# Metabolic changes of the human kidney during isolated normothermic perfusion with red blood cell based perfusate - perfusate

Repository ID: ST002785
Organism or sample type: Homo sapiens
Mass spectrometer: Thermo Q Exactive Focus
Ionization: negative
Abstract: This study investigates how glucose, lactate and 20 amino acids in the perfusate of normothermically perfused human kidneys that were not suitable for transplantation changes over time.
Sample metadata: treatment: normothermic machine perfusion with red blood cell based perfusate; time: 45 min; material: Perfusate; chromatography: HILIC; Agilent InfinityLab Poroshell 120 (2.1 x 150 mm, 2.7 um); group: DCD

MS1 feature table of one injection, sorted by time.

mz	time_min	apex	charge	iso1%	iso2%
157.872	1.19	1.7e5	-	-	-
146.908	1.19	5.3e4	-	-	-
179.919	1.20	8.1e4	-	-	-
180.879	1.20	4.2e4	-	-	-
178.880	1.21	9.3e4	-	-	-
295.098	1.21	7.4e4	-	-	-
181.917	1.21	3.8e4	-	-	-
127.001	1.21	6.2e4	-	-	-
695.311	1.22	2.4e5	1	38	9
176.984	1.22	1.3e5	-	-	-
91.022	1.23	8.2e4	-	-	-
98.967	1.23	4.8e4	-	-	-
415.147	1.25	4.7e4	-	-	-
371.120	1.25	1.4e5	-	-	-
116.010	1.26	6.6e4	-	-	-
357.068	1.27	9.8e4	1	21	-
388.155	1.27	4.3e4	-	-	-
222.114	1.27	3.8e4	-	-	-
367.213	1.29	2.5e5	1	21	-
373.099	1.29	7.7e4	-	-	-
194.082	1.29	6.5e4	-	-	-
129.019	1.29	3.6e4	-	-	-
452.073	1.30	6.8e4	1	37	-
154.947	1.30	3.6e4	-	-	-
207.103	1.31	1.8e5	1	14	-
242.061	1.31	3.5e4	-	-	-
299.081	1.32	2.9e5	-	-	-
285.065	1.32	9.5e4	-	-	-
257.939	1.32	9.2e4	-	-	-
205.087	1.32	7.1e4	-	-	-
300.080	1.32	4.3e4	-	-	-
103.040	1.32	4.3e4	-	-	-
389.291	1.33	2.0e5	1	28	-
197.118	1.33	3.4e4	-	-	-
141.011	1.34	1.8e5	-	-	-
212.002	1.34	1.0e5	-	-	-
152.986	1.34	3.8e4	-	-	-
239.158	1.34	3.7e4	-	-	-
143.008	1.34	6.3e4	-	-	-
140.986	1.34	6.1e4	-	-	-
378.053	1.34	5.2e4	-	-	-
118.005	1.34	4.0e4	-	-	-
375.079	1.34	3.2e4	-	-	-
207.139	1.35	9.3e4	-	-	-
120.035	1.35	7.5e4	-	-	-
273.080	1.35	4.9e4	-	-	-
153.103	1.37	2.2e5	-	-	-
213.124	1.37	1.3e5	-	-	-
181.992	1.37	1.7e5	-	-	-
96.986	1.37	8.7e4	-	-	-
225.561	1.37	4.0e4	-	-	-
169.051	1.39	1.2e5	-	-	-
279.103	1.39	3.1e5	-	-	-
259.137	1.39	6.9e4	-	-	-
445.200	1.39	3.2e4	-	-	-
126.905	1.40	6.7e4	-	-	-
206.929	1.40	6.0e4	-	-	-
226.061	1.41	2.0e5	-	-	-
146.025	1.41	9.0e4	-	-	-
227.059	1.41	1.7e5	-	-	-
211.046	1.42	1.3e5	-	-	-
329.239	1.42	4.4e4	-	-	-
251.995	1.42	3.5e4	-	-	-
329.248	1.42	1.8e5	-	-	-
119.061	1.42	8.5e4	-	-	-
232.059	1.42	6.8e4	-	-	-
123.056	1.43	3.0e5	-	-	-
194.093	1.43	5.7e4	-	-	-
372.121	1.44	3.3e4	-	-	-
301.060	1.44	1.3e5	-	-	-
267.055	1.44	8.7e4	-	-	-
235.120	1.44	6.9e4	-	-	-
206.163	1.44	6.0e4	-	-	-
287.044	1.44	5.0e4	-	-	-
113.926	1.44	4.8e4	-	-	-
357.104	1.44	4.1e4	-	-	-
388.155	1.44	3.3e4	-	-	-
242.056	1.45	1.1e5	-	-	-
226.066	1.45	9.2e4	-	-	-
119.947	1.45	8.2e4	-	-	-
310.283	1.45	7.0e4	-	-	-
450.093	1.45	6.7e4	-	-	-
433.102	1.45	6.3e4	-	-	-
189.861	1.45	5.0e4	-	-	-
376.073	1.45	4.8e4	-	-	-
299.043	1.45	3.1e5	-	-	-
286.202	1.45	2.6e5	-	-	-
343.266	1.45	1.7e5	-	-	-
145.077	1.45	1.4e5	-	-	-
151.040	1.45	1.2e5	-	-	-
325.238	1.45	8.4e4	-	-	-
342.272	1.45	8.4e4	-	-	-
388.097	1.45	8.1e4	-	-	-
150.009	1.45	7.9e4	-	-	-
171.831	1.45	7.3e4	-	-	-
445.139	1.45	5.6e4	-	-	-
270.089	1.45	4.8e4	-	-	-
367.358	1.45	4.7e4	-	-	-
213.964	1.45	3.7e4	-	-	-
141.924	1.45	3.4e4	-	-	-
